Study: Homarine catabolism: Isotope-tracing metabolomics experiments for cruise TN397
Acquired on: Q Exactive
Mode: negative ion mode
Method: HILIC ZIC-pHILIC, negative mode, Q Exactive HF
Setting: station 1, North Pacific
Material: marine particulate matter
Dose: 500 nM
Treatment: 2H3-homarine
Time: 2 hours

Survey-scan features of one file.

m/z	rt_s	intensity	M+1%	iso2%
110.024	5	5.5e5	-	-
87.019	5	4.8e5	-	-
101.023	5	4.6e5	-	-
112.998	5	3.9e5	-	-
128.034	5	3.6e5	-	-
88.003	5	3.4e5	-	-
112.003	5	2.9e5	-	-
96.019	5	1.6e5	-	-
140.046	6	5.4e5	-	-
84.019	6	5.1e5	-	-
94.029	6	5.0e5	-	-
175.062	6	4.5e5	-	-
100.039	6	4.3e5	-	-
116.024	6	4.2e5	-	-
133.040	6	3.8e5	-	-
173.046	6	3.2e5	-	-
160.051	6	3.1e5	-	-
154.061	6	3.0e5	-	-
189.078	6	2.6e5	-	-
104.024	6	2.5e5	-	-
187.062	6	2.4e5	-	-
79.029	6	2.4e5	-	-
137.046	6	2.3e5	-	-
202.073	6	1.8e5	-	-
144.056	6	1.6e5	-	-
174.067	6	1.4e5	-	-
115.050	6	1.4e5	-	-
112.014	6	1.3e5	-	-
136.891	6	1.3e5	-	-
115.003	6	1.3e5	-	-
142.040	6	1.1e5	-	-
80.024	6	8.0e4	-	-
146.054	6	7.8e4	-	-
146.965	8	3.9e5	-	-
61.027	8	9.8e4	-	-
61.017	9	4.7e5	-	-
61.000	9	4.5e5	-	-
117.018	10	2.3e5	-	-
62.984	10	1.5e5	-	-
63.999	10	8.0e4	-	-
87.044	10	4.6e5	-	-
63.991	10	2.1e5	-	-
82.953	10	1.2e5	-	-
124.983	10	6.4e4	-	-
61.043	10	5.6e4	-	-
91.021	11	3.7e5	-	-
210.078	11	1.0e5	-	-
124.087	11	9.4e4	-	-
273.077	11	8.8e4	-	-
117.091	11	8.4e4	-	-
61.037	11	7.1e4	-	-
161.913	11	6.6e4	-	-
122.071	11	5.2e4	-	-
214.082	12	1.4e5	-	-
143.035	12	7.0e4	-	-
61.017	13	5.4e5	-	-
62.013	13	5.6e4	-	-
124.059	13	4.6e4	-	-
95.975	14	6.7e4	-	-
117.019	15	1.4e5	-	-
211.912	15	6.3e4	-	-
165.041	15	5.5e4	-	-
61.036	17	1.1e5	-	-
135.970	17	8.5e4	-	-
144.056	19	2.1e5	-	-
164.065	19	5.6e4	-	-
150.030	19	5.2e4	-	-
156.996	19	4.0e4	-	-
155.035	20	7.9e4	-	-
169.051	20	6.4e4	-	-
147.056	20	5.0e4	-	-
61.027	22	1.0e5	-	-
61.998	22	8.8e4	-	-
239.140	22	8.2e4	-	-
196.063	22	6.6e4	-	-
116.927	23	5.1e5	-	-
212.132	23	4.6e4	-	-
215.010	23	4.3e4	-	-
227.202	24	4.4e4	-	-
227.058	24	4.2e4	-	-
214.081	25	1.0e5	-	-
61.017	26	4.7e5	-	-
116.034	26	5.3e4	-	-
91.039	26	5.1e4	-	-
211.912	29	4.5e4	-	-
61.002	31	2.1e5	-	-
158.035	31	4.4e4	-	-
214.079	32	8.3e4	-	-
119.024	33	1.9e5	-	-
164.046	33	1.5e5	-	-
93.020	33	1.4e5	-	-
121.059	33	8.8e4	-	-
178.062	33	8.5e4	-	-
108.044	33	6.4e4	-	-
176.094	33	5.4e4	-	-
217.084	33	5.3e4	-	-
165.041	33	5.3e4	-	-
132.019	33	4.7e4	-	-
130.040	34	5.4e5	-	-
118.040	34	5.2e5	-	-
119.060	34	1.5e5	-	-
150.030	34	1.0e5	-	-
149.082	34	8.2e4	-	-
154.061	34	7.3e4	-	-
151.050	34	7.3e4	-	-
199.073	34	6.8e4	-	-
122.024	34	6.5e4	-	-
61.005	34	6.3e4	-	-
164.057	34	4.7e4	-	-
61.027	36	1.0e5	-	-
149.054	36	4.7e4	-	-
124.039	36	4.7e4	-	-
135.067	37	1.9e5	-	-
178.073	37	4.8e4	-	-
189.089	37	4.2e4	-	-
134.046	38	5.5e4	-	-
126.066	38	5.4e4	-	-
238.128	39	5.1e4	-	-
146.046	40	1.2e5	-	-
166.062	40	1.1e5	-	-
68.024	40	5.9e4	-	-
211.073	40	5.6e4	-	-
227.105	40	5.2e4	-	-
122.054	40	5.0e4	-	-
98.955	40	4.3e4	-	-
117.020	42	9.4e4	-	-
213.074	42	8.9e4	-	-
117.045	42	8.0e4	-	-
131.043	42	5.1e4	-	-
143.071	42	5.0e4	-	-
137.054	42	4.7e4	-	-
156.056	43	1.2e5	-	-
196.062	43	8.3e4	-	-
243.100	43	6.4e4	-	-
141.066	43	5.8e4	-	-
116.034	43	5.7e4	-	-
107.060	43	5.3e4	-	-
176.093	43	4.9e4	-	-
152.082	43	4.8e4	-	-
91.039	43	4.7e4	-	-
230.105	43	4.6e4	-	-
61.036	44	8.9e4	-	-
132.039	44	5.3e4	-	-
129.055	44	5.2e4	-	-
119.048	44	5.1e4	-	-
237.089	44	4.8e4	-	-
200.057	45	4.5e4	-	-
88.039	46	1.7e5	-	-
227.202	46	4.6e4	-	-
61.027	47	1.1e5	-	-
137.071	48	6.7e4	-	-
68.024	49	7.4e4	-	-
227.025	49	4.5e4	-	-
184.062	50	1.5e5	-	-
158.046	50	1.4e5	-	-
119.035	50	1.1e5	-	-
201.089	50	8.3e4	-	-
96.044	50	7.9e4	-	-
114.935	50	6.3e4	-	-
191.057	50	5.7e4	-	-
218.105	50	5.5e4	-	-
229.084	50	5.4e4	-	-
227.105	50	5.2e4	-	-
115.003	50	4.1e4	-	-
197.083	50	4.1e4	-	-
61.004	51	8.9e4	-	-
119.043	51	4.7e4	-	-
157.011	51	4.3e4	-	-
112.984	52	4.4e4	-	-
131.060	52	4.2e4	-	-
109.051	54	1.1e5	-	-
230.105	54	6.7e4	-	-
76.987	54	5.4e5	-	-
61.036	54	9.9e4	-	-
114.935	54	6.3e4	-	-
66.017	54	5.9e4	-	-
214.080	56	1.1e5	-	-
137.940	57	1.3e5	-	-
227.020	58	4.5e4	-	-
108.044	59	5.6e4	-	-
99.019	60	5.4e5	-	-
65.997	60	4.9e5	-	-
108.019	60	4.4e5	-	-
111.019	60	4.3e5	-	-
125.035	60	4.0e5	-	-
113.035	60	3.8e5	-	-
84.019	60	3.4e5	-	-
85.003	60	3.3e5	-	-
72.992	60	2.9e5	-	-
114.019	60	2.9e5	-	-
96.008	60	2.8e5	-	-
137.035	60	2.7e5	-	-
140.046	60	2.7e5	-	-
152.046	60	2.5e5	-	-
161.046	60	2.2e5	-	-
98.035	60	2.2e5	-	-
138.030	60	2.1e5	-	-
137.046	60	1.8e5	-	-
127.050	60	1.8e5	-	-
112.051	60	1.8e5	-	-
